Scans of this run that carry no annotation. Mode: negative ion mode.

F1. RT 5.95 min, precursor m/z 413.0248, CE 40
240.9883|100%; 205.0084|80%; 185.0011|64%; 248.9957|60%; 288.9857|59%; 228.9888|58%; 268.9835|54%; 200.9957|53%; 225.0140|47%; 221.0018|38%; 209.0787|36%; 180.9897|36%; 216.9890|35%; 218.9871|34%; 173.0013|31%; 266.9869|29%; 178.9930|29%; 250.9934|28%

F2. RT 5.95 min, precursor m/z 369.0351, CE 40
244.9842|100%; 264.9900|84%; 216.9884|83%; 178.9916|63%; 284.9977|38%; 205.0080|32%; 185.0010|27%; 225.0157|22%; 328.9879|20%; 245.0233|17%; 128.9947|16%; 240.9904|16%; 305.0034|16%; 198.9982|15%; 192.9891|14%; 348.9958|14%; 252.9893|14%; 194.9870|14%

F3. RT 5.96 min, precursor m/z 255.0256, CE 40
214.9928|100%; 194.9872|75%; 235.0016|58%; 166.9922|47%; 170.9870|43%; 92.9944|38%; 209.0982|32%; 206.9871|30%; 188.0708|29%; 128.9949|27%; 178.9919|24%; 190.9926|24%; 116.9945|23%; 186.9995|21%; 151.0169|19%; 215.0133|17%; 218.9564|16%; 234.9803|15%

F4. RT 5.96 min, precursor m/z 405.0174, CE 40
240.9889|100%; 405.0124|79%; 218.9096|68%; 260.9960|53%; 281.0016|35%; 385.0032|34%; 301.0079|28%; 212.9958|27%; 254.9874|23%; 282.9813|19%; 276.9892|18%; 365.0038|18%; 324.9892|17%; 344.9950|16%; 252.9893|16%; 173.0015|15%; 200.8800|15%; 193.0081|14%

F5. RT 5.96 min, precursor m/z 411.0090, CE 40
196.1336|100%; 411.0087|79%; 214.1438|66%; 78.9578|48%; 218.9857|45%; 266.9889|41%; 190.9916|38%; 286.9947|38%; 238.9928|35%; 222.9981|35%; 206.8971|30%; 327.0069|28%; 178.9912|25%; 202.9920|22%; 208.0941|22%; 240.9886|22%; 116.9271|21%; 390.9997|20%

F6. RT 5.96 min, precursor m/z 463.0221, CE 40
295.2642|100%; 185.0210|2%; 78.9577|2%; 110.9840|2%; 296.2675|1%; 167.0108|1%

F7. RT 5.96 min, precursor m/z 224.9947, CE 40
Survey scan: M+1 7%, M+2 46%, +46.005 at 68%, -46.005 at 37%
204.9891|100%; 224.9974|44%; 208.9757|13%; 176.9964|10%; 156.9894|8%; 154.9915|8%; 68.9945|7%; 207.1021|7%; 185.0018|6%; 128.9944|5%; 130.9913|5%; 207.0501|5%; 184.9844|4%; 92.9947|4%; 111.0047|4%; 164.9948|4%; 174.9824|3%; 116.9949|3%

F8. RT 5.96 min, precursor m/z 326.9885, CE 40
242.9855|100%; 326.9865|49%; 266.9841|22%; 306.9838|22%; 218.9861|21%; 146.9377|17%; 102.9475|17%; 286.9909|16%; 238.9926|15%; 92.9943|15%; 190.9922|13%; 278.9828|11%; 262.9890|10%; 246.9767|10%; 190.9277|10%; 121.0285|10%; 178.9918|9%; 183.0053|8%

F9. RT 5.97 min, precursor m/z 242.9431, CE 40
174.9552|100%; 146.9600|78%; 202.9916|32%; 194.9869|27%; 116.9946|25%; 92.9946|24%; 222.9986|23%; 222.9804|23%; 128.9947|19%; 118.9650|19%; 166.9916|17%; 182.9860|17%; 175.0966|13%; 130.9915|12%; 154.9919|11%; 156.9898|8%; 183.0049|7%; 178.9916|7%

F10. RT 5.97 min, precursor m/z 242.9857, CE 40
242.9849|100%; 174.9550|39%; 146.9599|32%; 202.9924|16%; 194.9867|12%; 222.9802|10%; 222.9982|10%; 92.9945|10%; 116.9943|10%; 118.9649|8%; 182.9857|8%; 128.9946|7%; 175.0968|6%; 166.9917|6%; 130.9911|5%; 154.9913|4%; 156.9897|4%; 214.9929|3%

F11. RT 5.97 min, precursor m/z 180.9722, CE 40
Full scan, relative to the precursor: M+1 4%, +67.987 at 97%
112.9843|100%; 161.0011|25%; 140.9946|15%; 68.9945|15%; 132.9894|14%; 160.9846|11%; 92.9186|6%; 136.9823|5%; 94.9925|4%; 130.9911|4%; 124.0152|3%; 104.9944|3%; 136.9088|3%; 92.9934|3%; 152.9953|3%; 153.0547|3%; 90.9976|2%; 108.9893|2%

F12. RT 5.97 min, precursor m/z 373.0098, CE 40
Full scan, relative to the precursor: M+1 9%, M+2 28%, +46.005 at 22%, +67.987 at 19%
228.9888|100%; 248.9954|79%; 269.0028|43%; 373.0094|37%; 289.0107|18%; 312.9904|16%; 178.9919|13%; 220.7657|13%; 352.9914|12%; 292.9806|11%; 264.9882|10%; 216.9898|9%; 332.9937|9%; 266.9872|8%; 200.9959|7%; 198.9987|7%; 116.9276|6%; 92.9947|6%

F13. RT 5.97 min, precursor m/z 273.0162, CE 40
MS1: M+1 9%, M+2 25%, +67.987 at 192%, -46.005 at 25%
232.9840|100%; 252.9868|68%; 204.9894|51%; 169.0072|50%; 166.9915|42%; 189.0139|33%; 116.9945|31%; 212.9971|30%; 233.0044|29%; 149.0009|25%; 142.9913|25%; 185.0015|24%; 128.9945|24%; 208.9837|22%; 92.9944|19%; 205.0089|15%; 219.1380|15%; 192.9910|15%

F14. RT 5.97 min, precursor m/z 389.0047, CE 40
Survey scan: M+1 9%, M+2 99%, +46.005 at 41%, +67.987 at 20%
389.0055|100%; 216.9888|78%; 244.9798|44%; 264.9909|40%; 178.9910|36%; 236.9954|31%; 252.9890|30%; 368.9905|30%; 92.9944|27%; 154.9913|25%; 224.9961|25%; 280.9811|24%; 152.9953|24%; 345.1440|23%; 204.9894|22%; 240.9887|22%; 214.9921|22%; 116.9945|22%

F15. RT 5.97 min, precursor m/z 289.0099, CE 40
228.9888|100%; 248.9970|79%; 204.9884|43%; 240.9881|40%; 289.0132|37%; 268.9826|30%; 269.0055|30%; 103.9189|28%; 200.9962|25%; 116.9945|25%; 154.9915|18%; 135.0048|18%; 164.9960|16%; 182.9864|16%; 224.9946|16%; 87.9239|16%; 92.9947|15%; 178.9922|14%

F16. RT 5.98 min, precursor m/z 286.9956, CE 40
266.9833|100%; 226.9928|66%; 178.9920|62%; 206.9863|55%; 182.9869|49%; 286.9961|49%; 247.0010|45%; 116.9945|45%; 202.9929|44%; 154.9916|39%; 218.9862|34%; 216.9887|31%; 140.9946|26%; 222.9998|23%; 190.9914|23%; 198.9981|21%; 170.9861|16%; 108.9892|16%

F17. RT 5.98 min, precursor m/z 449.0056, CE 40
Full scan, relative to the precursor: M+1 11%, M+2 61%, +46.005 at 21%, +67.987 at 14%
449.0104|100%; 240.9884|88%; 281.2478|42%; 256.9840|41%; 260.9944|39%; 228.9886|36%; 190.9913|32%; 264.9878|31%; 428.9955|28%; 116.9271|27%; 128.9951|27%; 276.9884|27%; 281.0014|27%; 278.9865|24%; 60.9858|24%; 224.9982|24%; 197.0017|22%; 216.9883|21%

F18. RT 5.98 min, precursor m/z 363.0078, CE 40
190.9925|100%; 238.9923|94%; 218.9870|80%; 258.9984|73%; 302.9902|62%; 322.9922|60%; 214.9926|57%; 342.9874|56%; 256.9838|51%; 226.9933|46%; 158.9773|44%; 274.9947|44%; 206.9868|42%; 210.9987|42%; 194.9874|40%; 199.0000|39%; 216.9899|38%; 155.0106|37%

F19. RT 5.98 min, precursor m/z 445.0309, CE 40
233.0024|100%; 300.9908|92%; 197.0011|85%; 217.0079|83%; 237.0140|82%; 240.9895|73%; 260.9969|63%; 252.9876|61%; 256.9844|57%; 257.0219|50%; 268.9846|47%; 112.9842|47%; 308.9916|47%; 280.9805|45%; 202.9928|44%; 276.9921|42%; 425.0172|42%; 164.9967|41%

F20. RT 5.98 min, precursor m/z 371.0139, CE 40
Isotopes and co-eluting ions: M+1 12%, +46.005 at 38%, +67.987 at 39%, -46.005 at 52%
178.9917|100%; 226.9928|99%; 218.9614|95%; 246.9996|93%; 206.9870|81%; 216.9889|73%; 266.9867|72%; 198.9994|64%; 152.9957|60%; 128.9955|59%; 242.9877|57%; 290.9898|51%; 302.9883|51%; 92.9947|50%; 351.0036|50%; 330.9840|48%; 235.9263|44%; 173.0025|44%

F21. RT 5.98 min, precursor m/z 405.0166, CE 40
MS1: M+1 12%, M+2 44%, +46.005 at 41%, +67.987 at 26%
240.9887|100%; 405.0117|60%; 260.9952|56%; 281.0034|49%; 301.0100|30%; 218.7443|24%; 200.8801|12%; 185.0018|12%; 92.9946|12%; 324.9903|12%; 254.9853|12%; 364.9906|11%; 211.0001|11%; 204.9893|11%; 190.9919|11%; 202.9911|10%; 116.9949|10%; 197.0021|10%

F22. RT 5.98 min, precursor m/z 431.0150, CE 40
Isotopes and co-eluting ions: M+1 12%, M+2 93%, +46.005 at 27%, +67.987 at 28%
431.0097|100%; 219.1653|63%; 222.9980|62%; 78.9577|61%; 202.9931|59%; 266.9843|59%; 218.9866|53%; 238.9925|44%; 243.0051|42%; 190.9920|42%; 286.9950|41%; 263.0113|39%; 240.9882|35%; 307.0027|31%; 128.9951|24%; 226.9922|23%; 152.9957|21%; 68.9944|21%

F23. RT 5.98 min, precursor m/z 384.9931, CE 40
112.9844|100%; 240.9872|24%; 217.1434|17%; 216.9890|15%; 248.9599|14%; 219.7865|12%; 221.0018|12%; 260.9976|12%; 232.9832|11%; 180.9720|10%; 92.9945|10%; 200.9960|9%; 236.9958|9%; 128.9951|9%; 364.9891|8%; 173.0015|8%; 166.9917|8%; 344.9827|8%

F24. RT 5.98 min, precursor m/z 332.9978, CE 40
332.9973|100%; 209.0022|57%; 188.9963|52%; 229.0087|48%; 312.9918|33%; 292.9858|31%; 216.9886|30%; 244.9816|29%; 161.0011|27%; 140.9944|26%; 272.9789|26%; 178.9914|23%; 218.8983|23%; 249.0190|21%; 181.0080|21%; 264.9868|18%; 231.0051|18%; 228.9875|17%

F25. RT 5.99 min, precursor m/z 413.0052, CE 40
413.0043|100%; 240.9880|56%; 205.0085|46%; 268.9789|40%; 288.9845|38%; 248.9973|38%; 228.9895|35%; 225.0137|27%; 200.9963|27%; 185.0005|24%; 218.9868|24%; 392.9928|22%; 221.0026|21%; 173.0020|20%; 116.9270|18%; 190.9920|18%; 216.9891|18%; 250.9916|17%

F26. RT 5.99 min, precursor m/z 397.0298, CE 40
233.0033|100%; 90.9322|83%; 220.1158|81%; 253.0128|75%; 192.9285|71%; 185.0012|71%; 212.9951|68%; 240.9893|56%; 205.0077|51%; 356.9954|49%; 316.9859|49%; 228.9890|45%; 273.0161|45%; 178.9908|43%; 268.9846|43%; 288.9899|41%; 216.9890|41%; 164.9946|41%

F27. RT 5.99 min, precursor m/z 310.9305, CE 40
174.9550|100%; 146.9600|63%; 202.9917|29%; 250.9950|25%; 290.9886|18%; 271.0050|17%; 223.0014|16%; 230.9845|15%; 178.9915|14%; 242.9844|13%; 194.9873|12%; 204.9889|9%; 149.0231|9%; 166.9920|9%; 118.9649|9%; 226.9933|9%; 291.0097|8%; 270.9798|8%

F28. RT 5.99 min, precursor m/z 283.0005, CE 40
283.0005|100%; 242.9843|89%; 194.9868|65%; 262.9905|61%; 214.9924|49%; 216.9888|44%; 166.9916|41%; 222.9810|38%; 222.9993|32%; 202.9924|30%; 128.9947|29%; 178.9914|28%; 116.9944|20%; 198.9978|19%; 235.0001|19%; 254.9841|19%; 179.0111|16%; 219.1662|15%

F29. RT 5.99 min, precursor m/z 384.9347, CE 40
112.9843|100%; 240.9869|20%; 216.9884|17%; 180.9718|14%; 248.9587|13%; 217.1435|13%; 137.0229|12%; 200.9968|11%; 173.0012|11%; 221.0022|11%; 116.9946|10%; 190.9923|10%; 281.0027|9%; 324.9914|9%; 166.9913|9%; 232.9829|9%; 276.9912|9%; 260.9952|8%

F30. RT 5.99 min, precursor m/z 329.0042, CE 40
240.9884|100%; 268.9800|75%; 288.9880|69%; 90.9323|60%; 219.0672|49%; 308.9955|46%; 146.9226|44%; 248.9965|37%; 192.9281|37%; 224.9957|30%; 202.9917|27%; 181.0073|26%; 99.9246|25%; 228.9895|24%; 200.9960|23%; 194.9863|22%; 216.9891|21%; 204.9904|20%

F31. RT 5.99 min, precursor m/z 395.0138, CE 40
227.2011|100%; 190.9273|32%; 250.9903|29%; 202.9919|27%; 102.9475|24%; 146.9372|22%; 270.9955|22%; 374.9920|16%; 178.9916|15%; 230.9865|15%; 222.9987|14%; 226.9924|14%; 291.0063|13%; 268.9842|13%; 240.9885|13%; 190.9917|12%; 228.9890|12%; 183.0048|11%

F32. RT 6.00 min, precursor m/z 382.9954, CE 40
238.9928|100%; 190.9920|67%; 218.9868|65%; 382.9979|65%; 258.9999|61%; 279.0078|50%; 210.9979|38%; 231.0051|24%; 362.9966|23%; 299.0108|17%; 256.9835|17%; 302.9883|17%; 214.1444|16%; 322.9938|16%; 92.9946|16%; 196.1336|15%; 342.9880|13%; 274.9933|13%

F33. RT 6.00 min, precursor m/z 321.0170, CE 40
216.9885|100%; 240.9889|82%; 321.0158|65%; 116.9274|56%; 236.9955|55%; 300.9854|54%; 280.9840|54%; 252.9879|54%; 197.0024|42%; 92.9946|42%; 261.0011|36%; 232.9812|32%; 166.9912|31%; 128.9951|30%; 116.9946|27%; 212.9966|24%; 254.9859|23%; 194.9875|22%

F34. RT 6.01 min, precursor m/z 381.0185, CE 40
256.9796|100%; 228.9892|95%; 220.2092|82%; 193.0081|82%; 340.9823|82%; 152.9949|74%; 188.9963|72%; 252.9879|69%; 216.9883|60%; 276.9905|59%; 236.9974|58%; 296.9972|55%; 320.9958|54%; 173.0012|53%; 213.0145|49%; 190.9921|49%; 300.9907|49%; 137.0234|47%

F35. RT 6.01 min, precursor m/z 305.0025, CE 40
286.9717|100%; 216.9888|58%; 264.9868|57%; 244.9814|52%; 220.9832|49%; 154.9915|47%; 178.9919|35%; 181.0069|30%; 270.9411|26%; 161.0012|25%; 192.9892|24%; 284.9969|23%; 201.0139|23%; 224.9967|19%; 240.9885|18%; 174.9552|17%; 256.9816|17%; 140.9947|16%

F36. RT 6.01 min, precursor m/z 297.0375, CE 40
137.0233|100%; 93.0333|44%; 256.9820|20%; 276.9873|13%; 228.9885|13%; 190.9918|6%; 248.9973|5%; 236.9957|4%; 140.9946|4%; 297.0366|4%; 216.9897|4%; 188.9960|3%; 98.9546|3%; 116.9946|3%; 178.9918|3%; 173.0013|2%; 209.0026|2%; 138.0269|2%

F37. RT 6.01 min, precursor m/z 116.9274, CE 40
116.9277|100%; 99.9246|17%; 100.9247|2%

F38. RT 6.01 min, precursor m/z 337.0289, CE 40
232.9833|100%; 193.0074|57%; 252.9893|55%; 166.9916|50%; 204.9889|50%; 173.0007|43%; 213.0148|39%; 116.9946|37%; 316.9893|32%; 256.9796|31%; 228.9881|30%; 276.9855|22%; 268.9818|22%; 272.9952|21%; 233.0228|21%; 240.9881|20%; 337.0304|19%; 296.9959|19%

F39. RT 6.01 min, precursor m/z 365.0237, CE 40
221.0025|100%; 200.9963|71%; 241.0126|60%; 256.9815|59%; 284.9749|54%; 344.9963|51%; 304.9805|48%; 137.0232|45%; 173.0011|43%; 324.9884|42%; 240.9838|41%; 220.2718|38%; 261.0216|34%; 228.9870|34%; 276.9855|33%; 180.9912|31%; 218.9865|30%; 152.9949|29%

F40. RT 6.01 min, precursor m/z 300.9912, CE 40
81.9520|100%; 100.9505|42%; 300.9917|36%; 240.9887|29%; 232.9828|22%; 280.9850|16%; 197.0024|15%; 81.9601|13%; 261.0028|13%; 204.9887|10%; 166.9918|10%; 216.9884|10%; 252.9888|10%; 194.9870|10%; 176.9958|10%; 116.9946|10%; 281.0048|10%; 260.9764|9%

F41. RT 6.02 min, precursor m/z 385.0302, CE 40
112.9844|100%; 240.9872|29%; 137.0231|16%; 216.9887|15%; 260.9969|14%; 219.8302|13%; 232.9824|13%; 180.9719|12%; 221.0027|12%; 324.9895|12%; 248.9597|11%; 344.9850|10%; 173.0014|9%; 200.9964|9%; 236.9965|9%; 364.9920|8%; 116.9946|8%; 166.9916|8%

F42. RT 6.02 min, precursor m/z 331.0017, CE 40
330.9987|100%; 178.9916|95%; 290.9823|88%; 226.9925|72%; 246.9999|66%; 310.9919|59%; 250.9932|54%; 206.9866|53%; 202.9915|48%; 271.0035|44%; 216.9875|43%; 223.0009|38%; 92.9947|36%; 242.9855|36%; 230.9867|33%; 137.0230|33%; 194.9850|33%; 244.9840|32%

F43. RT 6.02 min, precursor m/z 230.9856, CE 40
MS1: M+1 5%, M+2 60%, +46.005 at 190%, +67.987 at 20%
230.9862|100%; 190.9920|46%; 210.9987|34%; 68.9945|18%; 116.9945|17%; 182.9870|15%; 140.9946|14%; 210.9808|13%; 118.9914|5%; 154.9919|4%; 171.0055|4%; 187.9414|4%; 99.9245|3%; 92.9944|3%; 221.0554|3%; 183.0053|3%; 161.0019|3%; 142.9917|3%

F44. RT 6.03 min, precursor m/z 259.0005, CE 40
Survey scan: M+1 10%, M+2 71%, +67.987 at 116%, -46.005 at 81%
238.9924|100%; 218.9873|81%; 190.9920|72%; 192.9888|65%; 154.9914|60%; 174.9981|42%; 102.9475|33%; 198.9995|30%; 146.9376|24%; 211.0002|24%; 178.9924|23%; 241.1442|23%; 140.9953|20%; 230.9840|20%; 219.0072|19%; 170.9865|17%; 152.9948|14%; 92.9945|14%

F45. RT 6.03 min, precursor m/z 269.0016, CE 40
228.9886|100%; 248.9983|70%; 269.0051|33%; 116.9946|20%; 182.9866|19%; 154.9916|16%; 209.0030|14%; 188.9965|13%; 178.9921|13%; 240.9889|12%; 200.8804|12%; 220.9826|11%; 204.9887|11%; 200.9962|10%; 132.9894|10%; 225.1489|10%; 180.9892|9%; 229.0089|9%

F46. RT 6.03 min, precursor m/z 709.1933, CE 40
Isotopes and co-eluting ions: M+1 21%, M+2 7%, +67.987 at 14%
134.0461|100%; 709.1939|23%; 78.9579|15%; 219.0867|9%; 107.0350|7%; 328.0450|6%; 248.0978|4%; 96.9686|3%; 211.0015|3%; 574.1384|2%; 192.9906|2%; 179.0257|2%; 298.9451|2%; 180.0341|2%; 134.0754|1%; 134.0130|1%; 201.9685|1%

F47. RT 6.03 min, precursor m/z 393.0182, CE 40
372.9868|100%; 200.9963|86%; 264.9904|81%; 240.9895|79%; 228.9905|77%; 352.9937|71%; 332.9843|70%; 205.0086|69%; 266.9879|68%; 219.0884|67%; 225.0146|67%; 248.9973|63%; 256.9838|57%; 178.9919|51%; 185.0016|49%; 173.0006|49%; 288.9867|47%; 189.0157|46%

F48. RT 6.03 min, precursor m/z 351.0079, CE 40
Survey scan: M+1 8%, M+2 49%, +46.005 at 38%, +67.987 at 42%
246.9996|100%; 226.9930|99%; 206.9866|83%; 178.9917|80%; 267.0091|48%; 198.9980|47%; 140.9947|36%; 286.9726|34%; 290.9831|33%; 216.9886|30%; 310.9923|22%; 244.9818|22%; 330.9878|21%; 242.9858|20%; 287.0120|18%; 214.9920|16%; 194.9866|14%; 176.9962|14%

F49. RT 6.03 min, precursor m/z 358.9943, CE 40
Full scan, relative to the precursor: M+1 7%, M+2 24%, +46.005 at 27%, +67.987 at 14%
358.9917|100%; 254.9854|58%; 342.9615|34%; 274.9923|18%; 268.9406|14%; 338.9843|13%; 318.9740|12%; 290.9816|10%; 92.9939|10%; 298.9928|9%; 278.9846|9%; 250.9924|7%; 202.9927|7%; 230.9850|7%; 178.9904|6%; 204.9871|6%; 284.9719|6%; 74.9891|6%

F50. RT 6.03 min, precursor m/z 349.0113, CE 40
284.9738|100%; 302.9843|32%; 268.9431|20%; 240.9883|20%; 268.9841|20%; 216.9887|18%; 244.9814|15%; 264.9873|15%; 288.9871|14%; 178.9919|13%; 308.9961|11%; 328.9978|11%; 224.9946|11%; 285.9735|10%; 205.0087|9%; 176.9969|9%; 204.9902|8%; 92.9944|8%

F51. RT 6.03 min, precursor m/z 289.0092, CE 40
228.9887|100%; 248.9971|74%; 220.9773|43%; 204.9890|38%; 240.9886|35%; 268.9830|30%; 269.0114|27%; 192.9804|23%; 200.9963|21%; 116.9945|17%; 154.9917|14%; 178.9917|14%; 182.9873|13%; 164.9958|12%; 224.9946|12%; 180.9904|11%; 202.9922|10%; 221.0030|10%

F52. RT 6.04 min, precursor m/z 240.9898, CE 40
240.9888|100%; 154.9916|65%; 220.9831|64%; 221.0032|33%; 192.9890|31%; 200.9969|22%; 198.0666|21%; 180.9907|20%; 132.9894|20%; 152.9950|17%; 173.0008|15%; 116.9945|12%; 92.9943|10%; 104.9945|10%; 111.0046|9%; 104.9528|7%; 68.9943|7%; 137.0004|6%

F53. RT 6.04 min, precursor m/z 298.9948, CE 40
79.9562|100%; 98.9545|43%; 82.9597|6%; 218.8244|3%

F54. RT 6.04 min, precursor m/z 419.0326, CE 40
270.9228|100%; 266.9841|98%; 234.9990|93%; 294.9810|88%; 255.0063|84%; 228.9892|72%; 314.9885|68%; 275.0144|63%; 214.9912|60%; 216.9881|56%; 178.9907|50%; 402.9292|37%; 334.9926|34%; 398.9909|32%; 218.8334|32%; 137.0234|31%; 295.0177|30%; 226.9925|29%

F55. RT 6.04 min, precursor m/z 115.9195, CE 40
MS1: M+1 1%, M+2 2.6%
115.9198|100%; 99.9246|50%; 100.9251|1%

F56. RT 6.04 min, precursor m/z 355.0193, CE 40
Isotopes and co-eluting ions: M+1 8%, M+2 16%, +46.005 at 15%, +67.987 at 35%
210.9982|100%; 231.0050|86%; 190.9919|84%; 251.0127|50%; 204.9886|39%; 274.9948|20%; 270.9813|20%; 334.9962|19%; 154.9915|18%; 314.9909|17%; 271.0159|17%; 228.9882|17%; 266.9832|16%; 140.9947|15%; 226.9924|13%; 294.9806|13%; 178.9922|13%; 254.9859|12%

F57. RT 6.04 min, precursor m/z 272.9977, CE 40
137.0233|100%; 232.9823|85%; 272.9943|68%; 252.9874|66%; 204.9881|41%; 169.0073|29%; 166.9916|28%; 212.9968|26%; 93.0332|26%; 116.9946|25%; 92.9946|23%; 205.0091|22%; 185.0002|17%; 142.9916|17%; 233.0030|17%; 208.9834|16%; 189.0127|15%; 180.9888|11%

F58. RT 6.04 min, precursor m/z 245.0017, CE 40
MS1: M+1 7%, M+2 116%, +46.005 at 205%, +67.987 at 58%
204.9889|100%; 224.9951|57%; 245.0040|31%; 216.9886|26%; 178.9916|26%; 205.0081|14%; 176.9960|13%; 180.9885|12%; 128.9946|11%; 185.0016|9%; 156.9898|7%; 154.9917|7%; 197.0023|6%; 219.7736|6%; 133.0645|6%; 184.9844|6%; 177.0544|5%; 164.9957|4%

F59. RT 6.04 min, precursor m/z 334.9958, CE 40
334.9914|100%; 190.9920|81%; 314.9842|79%; 210.9993|59%; 294.9816|57%; 266.9844|57%; 231.0074|55%; 228.9883|52%; 116.9943|49%; 274.9942|42%; 130.9427|34%; 186.9980|33%; 178.9924|31%; 226.9923|31%; 115.9193|31%; 182.9861|29%; 220.9773|29%; 166.9912|29%

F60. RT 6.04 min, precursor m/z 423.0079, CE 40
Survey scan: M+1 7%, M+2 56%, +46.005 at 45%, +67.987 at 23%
278.9853|100%; 298.9919|77%; 423.0116|76%; 255.2324|40%; 318.9980|37%; 402.9996|30%; 221.2590|29%; 254.2220|24%; 190.9921|21%; 210.9992|19%; 226.9934|18%; 202.9919|17%; 240.9895|16%; 137.0233|16%; 382.9913|16%; 314.9863|16%; 266.9865|15%; 152.9949|15%

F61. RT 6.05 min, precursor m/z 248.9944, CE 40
112.9844|100%; 228.9885|59%; 248.9977|50%; 116.9944|16%; 182.9865|12%; 178.9917|10%; 188.9963|9%; 209.0040|7%; 140.9944|6%; 154.9913|5%; 161.0005|5%; 164.9956|4%; 200.9964|4%; 92.9944|4%; 180.9743|3%; 181.0084|3%; 220.9825|3%; 132.9898|3%

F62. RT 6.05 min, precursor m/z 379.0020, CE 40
174.9551|100%; 146.9599|46%; 378.9973|34%; 290.9851|22%; 318.9839|20%; 242.9432|19%; 358.9948|19%; 219.2541|17%; 250.9910|13%; 338.9804|12%; 210.9984|12%; 215.0122|11%; 226.9931|10%; 298.9941|10%; 274.9971|10%; 178.9917|9%; 140.9950|9%; 190.9919|9%

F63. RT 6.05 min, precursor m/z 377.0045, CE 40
284.9739|100%; 358.9927|94%; 240.9883|61%; 356.9914|58%; 268.9805|45%; 233.0037|36%; 342.9604|34%; 316.9872|34%; 268.9450|33%; 296.9810|31%; 185.0010|29%; 202.9917|29%; 241.0729|29%; 288.9910|27%; 204.9889|27%; 252.9895|27%; 228.9904|27%; 336.9922|26%

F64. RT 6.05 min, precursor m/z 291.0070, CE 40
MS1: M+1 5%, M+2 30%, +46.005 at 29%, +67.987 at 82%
186.9978|100%; 166.9914|65%; 207.0045|63%; 250.9928|59%; 204.9887|54%; 291.0107|51%; 202.9919|43%; 230.9859|36%; 115.9194|36%; 270.9804|35%; 271.0081|29%; 222.9987|29%; 116.9942|26%; 223.0943|26%; 130.9429|25%; 92.9945|17%; 154.9911|13%; 211.0001|11%

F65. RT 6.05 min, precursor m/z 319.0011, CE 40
278.9840|100%; 214.9929|87%; 298.9928|66%; 194.9867|57%; 166.9914|47%; 234.9996|36%; 116.9943|34%; 238.9918|32%; 232.9823|28%; 230.9846|26%; 250.9926|25%; 186.9982|25%; 190.9921|24%; 204.9884|24%; 218.9870|24%; 202.9918|23%; 259.0026|22%; 92.9943|19%

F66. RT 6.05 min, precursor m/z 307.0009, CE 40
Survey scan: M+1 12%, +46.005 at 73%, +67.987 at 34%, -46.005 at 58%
266.9851|100%; 307.0044|46%; 216.9885|43%; 286.9922|41%; 102.9554|34%; 173.0021|33%; 92.9944|32%; 152.9955|27%; 218.9865|23%; 154.9915|20%; 242.9859|20%; 190.9919|18%; 238.9921|18%; 132.9894|18%; 226.9927|16%; 202.9928|16%; 116.9946|14%; 247.0044|13%

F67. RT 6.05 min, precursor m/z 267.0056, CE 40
226.9931|100%; 178.9918|98%; 247.0009|84%; 206.9865|79%; 216.9886|71%; 140.9945|43%; 198.9966|34%; 116.9945|30%; 218.9858|27%; 115.9194|27%; 220.9753|24%; 130.9430|23%; 238.9932|19%; 128.9945|16%; 198.9794|16%; 190.9924|16%; 68.9943|14%; 176.9957|12%

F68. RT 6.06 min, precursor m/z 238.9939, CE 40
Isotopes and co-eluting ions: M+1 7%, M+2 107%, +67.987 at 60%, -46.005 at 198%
238.9937|100%; 170.9866|63%; 218.9874|56%; 178.9919|51%; 190.9919|46%; 102.9555|40%; 198.9993|36%; 219.0063|21%; 183.9120|21%; 207.0504|17%; 198.9811|16%; 154.9912|15%; 181.8971|13%; 142.9914|13%; 174.9986|12%; 140.9943|11%; 152.9950|11%; 221.1382|10%

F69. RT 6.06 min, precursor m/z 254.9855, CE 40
254.9834|100%; 214.9926|33%; 194.9870|20%; 235.0010|19%; 92.9944|15%; 166.9920|12%; 206.9870|8%; 128.9942|8%; 116.9946|6%; 178.9919|6%; 195.0062|6%; 140.9944|5%; 68.9944|5%; 151.0164|5%; 186.9992|4%; 215.0129|4%; 170.9868|4%; 220.0730|3%

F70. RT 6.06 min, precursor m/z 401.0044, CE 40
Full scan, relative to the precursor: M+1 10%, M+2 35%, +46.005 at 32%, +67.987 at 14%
256.9839|100%; 228.9884|76%; 276.9900|72%; 296.9962|60%; 190.9913|33%; 248.9952|33%; 219.0223|31%; 317.0032|28%; 380.9955|27%; 217.0078|25%; 237.0155|23%; 178.9919|20%; 197.0011|19%; 257.0202|18%; 264.9892|18%; 140.9943|17%; 360.9896|15%; 340.9912|15%

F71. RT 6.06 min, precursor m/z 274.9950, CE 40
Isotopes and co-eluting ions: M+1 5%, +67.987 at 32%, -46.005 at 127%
254.9841|100%; 274.9911|84%; 214.9924|33%; 206.8972|32%; 206.9865|27%; 92.9945|26%; 131.0489|21%; 178.9918|20%; 140.9947|20%; 234.9993|19%; 234.9803|18%; 226.9930|18%; 207.0651|17%; 142.9913|17%; 68.9944|15%; 138.9091|13%; 194.9865|10%; 190.9921|10%

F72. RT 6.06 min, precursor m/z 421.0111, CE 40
253.2168|100%; 152.9948|36%; 421.0067|25%; 78.9578|21%; 256.9846|15%; 228.9876|14%; 276.9868|12%; 102.9477|12%; 296.9970|11%; 221.7449|10%; 360.9952|9%; 146.9376|9%; 400.9978|9%; 352.8555|9%; 190.9920|8%; 92.9947|8%; 248.9966|7%; 178.9920|7%

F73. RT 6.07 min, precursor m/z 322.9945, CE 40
178.9917|100%; 198.9981|87%; 219.0048|82%; 216.9887|49%; 282.9809|39%; 262.9924|37%; 239.0127|36%; 214.9922|28%; 302.9887|27%; 283.0044|25%; 242.9850|25%; 303.0151|23%; 234.9997|20%; 254.9823|20%; 192.9897|19%; 92.9946|17%; 194.9869|13%; 154.9917|12%

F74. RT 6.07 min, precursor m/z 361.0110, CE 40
252.9880|100%; 300.9878|84%; 344.9586|67%; 340.9912|66%; 320.9940|61%; 280.9854|53%; 216.9893|45%; 140.9947|38%; 256.9843|34%; 188.9956|32%; 209.0027|28%; 228.9893|28%; 292.9857|27%; 272.9966|27%; 270.9402|27%; 193.0080|27%; 206.9868|26%; 214.9930|24%

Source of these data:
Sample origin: Edwardsiella tarda
Instrument: Agilent 6470A
Material: Bacterial cells
Time: 5 h
Strain: ATCC 15947
Treatment: control (no arginine)
Medium: M9 minimal medium
Sample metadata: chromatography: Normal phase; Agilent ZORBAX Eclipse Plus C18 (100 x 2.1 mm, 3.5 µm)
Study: Impact of Exogenous Arginine Addition on the Bacterial Metabolome
